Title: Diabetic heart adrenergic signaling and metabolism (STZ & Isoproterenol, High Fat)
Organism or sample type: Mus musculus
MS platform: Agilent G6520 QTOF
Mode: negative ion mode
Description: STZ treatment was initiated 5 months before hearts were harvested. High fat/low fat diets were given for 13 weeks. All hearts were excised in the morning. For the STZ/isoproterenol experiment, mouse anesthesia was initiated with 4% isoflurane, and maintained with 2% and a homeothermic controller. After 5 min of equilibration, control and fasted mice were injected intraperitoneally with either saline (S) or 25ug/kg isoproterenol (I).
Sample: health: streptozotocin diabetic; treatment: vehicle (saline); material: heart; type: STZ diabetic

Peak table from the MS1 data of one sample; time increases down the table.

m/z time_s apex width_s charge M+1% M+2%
359.102 363 8.2e2 13 - - -
161.036 364 2.0e3 72 - - -
642.526 364 8.6e2 20 - - -
616.448 365 1.3e3 66 - - -
752.431 365 9.2e2 11 - - -
197.065 365 8.8e2 29 - - -
221.109 366 1.1e3 26 - - -
764.526 366 9.6e2 19 - - -
810.499 366 8.2e2 52 - - -
893.562 367 2.9e3 33 - - -
870.545 367 1.1e3 14 - - -
87.003 367 9.9e2 11 - - -
763.539 368 1.6e3 87 - - -
882.514 368 1.4e3 13 - - -
947.580 368 9.1e2 30 - - -
311.210 368 9.0e2 9 - - -
367.341 369 2.5e3 50 - - -
101.018 369 2.3e3 53 - - -
159.092 369 1.3e3 22 - - -
777.512 369 1.2e3 10 - - -
680.592 369 1.1e3 137 - - -
387.149 369 1.1e3 82 - - -
147.076 370 2.7e3 51 - - -
160.089 370 2.1e3 53 - - -
262.116 370 1.5e3 41 - - -
110.969 371 1.8e3 16 - - -
894.566 371 1.8e3 29 - - -
919.593 371 1.4e3 76 1 72 -
538.170 371 1.2e3 54 - - -
222.089 371 1.1e3 12 - - -
518.264 371 8.9e2 44 - - -
716.499 371 8.8e2 50 - - -
143.099 372 3.7e3 22 - - -
465.146 372 1.1e3 9 - - -
576.223 372 8.5e2 17 - - -
57.030 373 1.0e3 34 - - -
289.042 376 1.1e3 6 - - -
185.108 376 1.0e3 36 - - -
208.058 376 8.2e2 11 - - -
249.133 377 3.0e3 37 - - -
695.441 377 1.1e3 51 - - -
721.459 378 2.2e3 58 1 54 -
173.087 378 1.1e3 6 - - -
327.019 378 8.8e2 11 - - -
845.531 379 1.8e3 5 - - -
620.575 379 1.1e3 33 - - -
735.449 379 9.9e2 24 - - -
343.109 380 1.4e3 62 - - -
303.036 381 1.1e3 5 - - -
479.154 381 9.0e2 29 - - -
243.039 382 1.7e3 12 - - -
829.521 382 9.0e2 27 - - -
753.449 382 8.9e2 10 - - -
882.522 383 1.2e3 17 - - -
762.525 383 1.1e3 6 - - -
781.523 383 9.7e2 63 - - -
789.512 385 3.0e3 112 - - -
173.084 385 1.9e3 6 - - -
722.463 385 1.4e3 51 - - -
895.580 385 1.0e3 52 - - -
813.515 385 8.3e2 24 - - -
825.514 387 4.6e3 57 - - -
734.494 387 1.0e3 43 - - -
703.460 388 9.6e2 18 - - -
751.496 388 9.1e2 9 - - -
146.016 388 8.9e2 7 - - -
869.554 389 3.4e3 57 - - -
729.465 389 1.2e3 35 - - -
92.922 390 1.1e3 77 - - -
222.091 390 9.8e2 14 - - -
137.016 390 9.6e2 15 - - -
345.113 391 8.6e2 9 - - -
379.071 392 3.5e3 122 - - -
221.057 392 9.5e2 19 - - -
759.490 392 9.4e2 13 - - -
780.524 393 1.9e3 56 - - -
711.913 393 8.8e2 130 - - -
345.123 393 8.4e2 12 - - -
877.568 394 2.1e3 54 - - -
858.512 394 1.2e3 25 - - -
116.957 394 8.6e2 34 - - -
874.564 396 2.7e3 54 1 65 -
171.093 397 1.5e3 32 - - -
407.139 397 1.3e3 56 - - -
208.051 397 8.2e2 12 - - -
642.524 397 8.2e2 20 - - -
729.458 398 1.1e3 26 - - -
359.102 399 1.0e3 21 - - -
753.456 399 8.9e2 15 - - -
760.478 400 8.5e2 25 - - -
812.509 401 1.7e3 53 - - -
465.133 401 9.1e2 12 - - -
829.531 401 8.6e2 6 - - -
173.084 402 2.7e3 65 - - -
777.529 403 1.4e3 59 - - -
479.157 403 9.6e2 44 - - -
145.075 403 9.1e2 13 - - -
345.117 404 8.5e2 7 - - -
806.527 406 1.1e3 24 1 68 -
876.558 407 2.1e3 67 - - -
138.014 407 1.4e3 28 - - -
197.012 407 1.1e3 60 - - -
823.534 408 1.6e3 56 - - -
318.083 409 2.0e3 72 - - -
208.052 410 1.1e3 11 - - -
645.279 411 1.9e3 36 1 41 -
763.502 411 1.6e3 19 - - -
215.020 411 8.6e2 11 - - -
822.526 413 3.9e3 58 - - -
853.545 413 2.8e3 68 - - -
359.104 413 8.9e2 13 - - -
316.102 414 3.1e3 74 1 21 -
846.583 415 3.1e3 154 - - -
887.591 415 1.3e3 61 1 61 -
163.029 415 1.0e3 8 - - -
749.468 416 1.1e3 12 - - -
759.487 416 1.0e3 42 - - -
879.569 417 1.9e3 53 - - -
294.056 417 1.8e3 73 - - -
730.457 417 1.4e3 67 1 62 -
845.550 418 4.3e3 69 - - -
756.523 418 3.1e3 72 - - -
847.590 418 1.6e3 152 - - -
163.031 418 9.9e2 15 - - -
129.084 418 8.7e2 23 - - -
341.159 419 9.4e2 33 - - -
164.061 419 8.5e2 14 - - -
693.425 419 8.2e2 54 - - -
697.455 420 3.8e3 74 - - -
772.495 420 3.2e3 58 - - -
292.058 421 4.5e3 75 - - -
202.038 421 1.9e3 48 - - -
757.523 421 1.8e3 72 - - -
671.442 421 1.7e3 69 - - -
277.203 421 8.8e2 28 - - -
170.997 422 3.6e3 77 - - -
795.505 423 3.7e3 73 1 36 -
208.058 423 9.9e2 29 - - -
181.060 424 3.3e3 47 - - -
145.078 424 2.4e3 21 - - -
854.528 424 2.4e3 71 - - -
107.043 424 9.2e2 16 - - -
881.496 425 3.3e3 64 1 59 -
878.561 425 3.2e3 54 - - -
807.962 425 1.7e3 190 - - -
329.231 425 1.5e3 24 - - -
258.909 425 8.8e2 21 - - -
243.070 425 8.2e2 12 - - -
600.211 426 1.1e3 96 - - -
240.009 426 1.0e3 16 - - -
698.461 427 2.6e3 78 1 38 -
309.208 427 1.8e3 51 1 32 -
271.087 427 1.4e3 58 - - -
163.030 427 1.1e3 11 - - -
727.490 427 9.0e2 33 - - -
672.445 427 8.6e2 35 - - -
256.082 428 1.8e3 83 - - -
880.550 428 1.6e3 35 - - -
238.014 429 2.3e3 50 - - -
814.519 429 1.2e3 95 - - -
801.518 429 1.2e3 47 - - -
359.101 429 1.1e3 16 - - -
877.575 430 9.7e2 8 - - -
782.535 431 1.1e3 73 - - -
825.544 433 2.1e3 39 - - -
658.546 433 1.0e3 10 - - -
392.180 433 8.6e2 15 - - -
328.222 434 1.1e3 77 - - -
309.211 435 2.2e3 10 - - -
356.203 436 2.1e3 20 1 27 -
677.223 436 2.1e3 29 1 45 50
622.280 436 1.7e3 33 - - -
726.477 437 1.0e3 46 - - -
157.114 437 9.6e2 18 - - -
641.247 437 9.6e2 34 1 46 -
171.126 437 8.9e2 30 - - -
329.233 438 1.4e3 27 1 26 -
723.469 438 1.3e3 96 1 72 58
828.526 439 2.5e3 105 - - -
211.069 439 2.1e3 123 - - -
751.516 439 1.2e3 41 - - -
160.093 439 9.7e2 32 - - -
139.976 440 2.2e3 38 - - -
880.535 440 1.6e3 10 - - -
163.031 440 1.1e3 28 - - -
806.519 441 1.2e3 15 - - -
146.017 441 9.2e2 39 - - -
183.005 442 3.0e3 15 - - -
184.000 443 2.6e3 16 - - -
855.524 443 1.3e3 61 - - -
239.958 443 1.1e3 9 - - -
194.039 443 1.0e3 20 - - -
240.007 443 8.5e2 7 - - -
171.091 447 1.0e3 41 - - -
597.280 448 1.4e3 25 - - -
679.229 448 8.6e2 9 - - -
764.512 448 8.1e2 20 - - -
331.250 449 1.1e3 77 - - -
620.574 450 1.4e3 82 1 49 -
600.211 450 1.2e3 45 - - -
744.512 451 1.8e3 84 - - -
803.538 451 1.3e3 152 - - -
672.447 451 8.9e2 20 - - -
442.116 452 1.3e3 35 - - -
800.516 453 2.4e3 70 - - -
391.271 454 8.6e2 54 - - -
880.513 455 1.4e3 25 - - -
328.217 455 9.3e2 18 - - -
847.589 455 8.5e2 9 - - -
157.078 456 1.1e3 33 - - -
284.254 456 1.0e3 90 - - -
253.204 456 8.3e2 11 - - -
805.498 457 1.5e3 13 1 76 -
752.513 457 1.0e3 8 - - -
483.097 458 2.5e3 54 - - -
172.948 458 2.1e3 85 - - -
154.937 458 1.7e3 108 - - -
479.157 459 8.4e2 51 - - -
165.044 460 2.2e3 15 - - -
374.158 460 8.9e2 17 - - -
120.033 461 1.3e3 33 - - -
797.506 462 2.2e3 53 - - -
801.523 462 1.1e3 24 - - -
764.499 462 9.2e2 23 - - -
830.522 463 1.2e3 26 - - -
829.518 463 1.0e3 19 - - -
441.114 464 3.2e3 80 - - -
258.907 464 1.2e3 62 - - -
596.502 466 3.9e3 46 1 46 -
115.068 466 2.5e3 15 - - -
134.052 466 1.7e3 13 - - -
853.548 466 1.2e3 20 - - -
571.265 466 9.9e2 21 - - -
769.499 466 9.5e2 44 - - -
739.495 466 8.3e2 16 1 46 -
135.999 467 1.4e3 17 - - -
855.537 467 1.1e3 16 - - -
407.143 467 9.4e2 26 - - -
682.562 468 9.1e2 39 - - -
592.339 468 8.4e2 54 2 81 -
750.510 469 4.2e3 74 1 47 -
224.047 469 1.0e3 15 - - -
152.035 469 9.5e2 24 - - -
149.051 470 3.0e3 14 - - -
657.553 470 1.3e3 84 - - -
693.416 470 9.0e2 27 - - -
798.509 471 1.5e3 51 1 35 -
721.470 471 1.2e3 44 1 54 -
777.527 472 1.7e3 68 - - -
575.459 473 2.9e3 49 - - -
738.480 473 1.3e3 73 - - -
752.518 473 1.2e3 75 - - -
823.534 473 8.9e2 16 - - -
856.522 474 1.1e3 77 - - -
853.560 474 9.7e2 8 - - -
855.549 474 9.3e2 27 - - -
832.519 474 8.9e2 43 - - -
176.035 475 1.7e3 104 - - -
635.185 475 1.2e3 37 - - -
642.535 475 1.1e3 77 - - -
329.231 475 1.1e3 15 - - -
620.569 475 8.9e2 13 - - -
829.528 476 9.3e2 16 - - -
711.915 476 8.4e2 76 - - -
778.529 477 1.3e3 54 - - -
116.956 477 1.1e3 53 - - -
247.033 478 1.1e3 15 - - -
514.261 480 1.1e3 16 - - -
271.087 480 1.0e3 15 - - -
120.030 480 9.5e2 26 - - -
821.523 480 8.1e2 8 - - -
289.044 481 9.5e2 62 - - -
762.480 482 4.5e3 68 - - -
830.498 482 1.6e3 23 - - -
247.030 482 9.4e2 10 - - -
443.112 483 1.5e3 81 - - -
871.534 483 1.1e3 36 - - -
248.960 483 9.9e2 38 - - -
831.483 483 9.7e2 19 - - -
856.511 483 8.9e2 12 - - -
182.033 483 8.4e2 6 - - -
806.518 484 1.0e3 19 - - -
658.552 484 9.4e2 17 - - -
763.485 485 2.2e3 63 1 40 -
442.117 485 1.3e3 45 - - -
122.960 485 9.2e2 56 - - -
991.920 485 8.2e2 225 - - -
285.092 486 2.0e3 24 1 25 -
870.537 487 1.9e3 53 - - -
865.546 487 1.4e3 77 - - -
668.548 487 8.6e2 28 - - -
413.284 487 8.1e2 17 - - -
965.967 488 1.8e3 93 - - -
206.038 488 1.3e3 16 - - -
475.938 488 1.3e3 14 - - -
183.952 489 3.2e3 17 - - -
539.118 489 1.7e3 27 1 29 43
329.228 489 1.4e3 22 - - -
635.186 489 1.2e3 15 - - -
277.203 489 1.0e3 75 - - -
116.954 489 9.9e2 13 - - -
937.972 489 8.8e2 41 - - -
328.948 490 2.7e3 12 - - -
895.544 490 2.2e3 38 - - -
830.479 490 1.5e3 16 - - -
330.949 490 1.4e3 11 - - -
220.106 491 8.6e2 12 - - -
267.061 491 8.2e2 16 - - -
381.096 492 1.0e3 23 - - -
932.562 492 8.3e2 11 - - -
599.477 493 1.9e3 32 - - -
580.946 493 1.8e3 13 - - -
562.495 493 1.5e3 37 1 53 -
872.508 493 1.1e3 32 - - -
381.090 493 8.2e2 20 - - -
558.967 494 2.7e3 18 - - -
566.970 494 1.2e3 14 - - -
310.981 494 1.1e3 21 - - -
859.501 495 3.4e3 52 - - -
410.111 495 2.6e3 22 - - -
882.539 495 2.2e3 30 - - -
433.956 495 1.7e3 16 - - -
836.979 495 1.2e3 10 - - -
635.183 495 1.1e3 13 - - -
292.973 495 1.0e3 24 - - -
830.968 495 9.7e2 14 - - -
211.122 496 4.4e3 14 - - -
543.996 496 2.3e3 21 - - -
600.473 496 1.6e3 33 - - -
689.986 496 1.1e3 14 - - -
889.538 496 9.4e2 17 1 60 -
598.474 497 3.8e3 30 - - -
814.997 497 2.8e3 15 1 26 43
907.552 497 2.0e3 31 1 58 -
931.552 497 1.5e3 31 - - -
915.550 497 1.1e3 33 - - -
565.975 497 9.0e2 15 - - -
881.537 498 4.5e3 29 - - -
833.491 498 2.3e3 72 - - -
419.978 498 2.2e3 23 - - -
141.008 498 1.7e3 45 - - -
237.079 499 4.0e3 46 - - -
421.208 499 2.2e3 82 - - -
775.142 499 9.4e2 24 - - -
163.990 500 3.2e3 26 - - -
180.025 500 2.2e3 11 - - -
860.506 500 1.7e3 46 - - -
808.987 500 1.7e3 19 1 26 48
145.980 500 1.0e3 25 - - -
934.001 500 9.7e2 21 - - -
273.993 500 9.2e2 14 - - -
288.962 501 1.1e3 19 - - -
536.986 502 3.4e3 33 1 21 30
391.269 502 1.8e3 21 1 35 -
940.008 502 1.7e3 18 1 34 46
1065.021 502 1.4e3 21 - - -
1169.050 502 8.9e2 14 - - -
873.503 502 8.1e2 8 - - -
1067.013 503 8.4e2 16 - - -
184.089 503 8.1e2 19 - - -
661.996 503 8.1e2 21 - - -
205.999 504 1.8e3 15 - - -
937.974 504 1.1e3 32 - - -
422.081 504 8.4e2 20 - - -
787.008 505 2.2e3 34 - - -
896.533 505 1.1e3 23 - - -
929.540 505 8.6e2 36 - - -
629.155 506 1.9e3 65 - - -
408.130 506 1.4e3 33 - - -
184.086 506 1.2e3 23 - - -
796.015 506 8.9e2 23 - - -
423.077 507 3.5e3 18 - - -
917.545 507 1.6e3 66 1 64 -
834.495 507 1.4e3 49 - - -
192.052 507 1.4e3 10 - - -
1190.042 507 9.9e2 7 - - -
282.239 507 9.5e2 18 - - -
660.134 508 1.0e3 23 - - -
789.005 508 9.8e2 48 - - -
649.020 510 8.1e2 18 - - -
108.005 511 1.2e3 50 - - -
341.069 512 2.2e3 14 - - -
202.097 512 1.5e3 15 - - -
912.018 513 1.4e3 48 1 35 58
771.273 515 9.5e2 7 - - -
1190.065 516 1.2e3 7 - - -
771.493 516 9.5e2 5 - - -
898.513 518 9.0e2 37 - - -
1023.993 519 3.3e3 10 - - -
1025.027 519 1.6e3 10 - - -
130.079 519 8.6e2 19 - - -
936.571 520 9.2e2 28 1 88 -
1063.080 521 3.7e3 27 - - -
252.009 521 1.3e3 39 - - -
1000.587 522 8.8e2 4 - - -
1127.085 524 3.7e3 30 - - -
503.026 524 3.2e3 39 - - -
1002.073 524 2.8e3 30 1 72 19
1135.579 524 2.6e3 37 2 160 -
1064.081 524 1.8e3 27 - - -
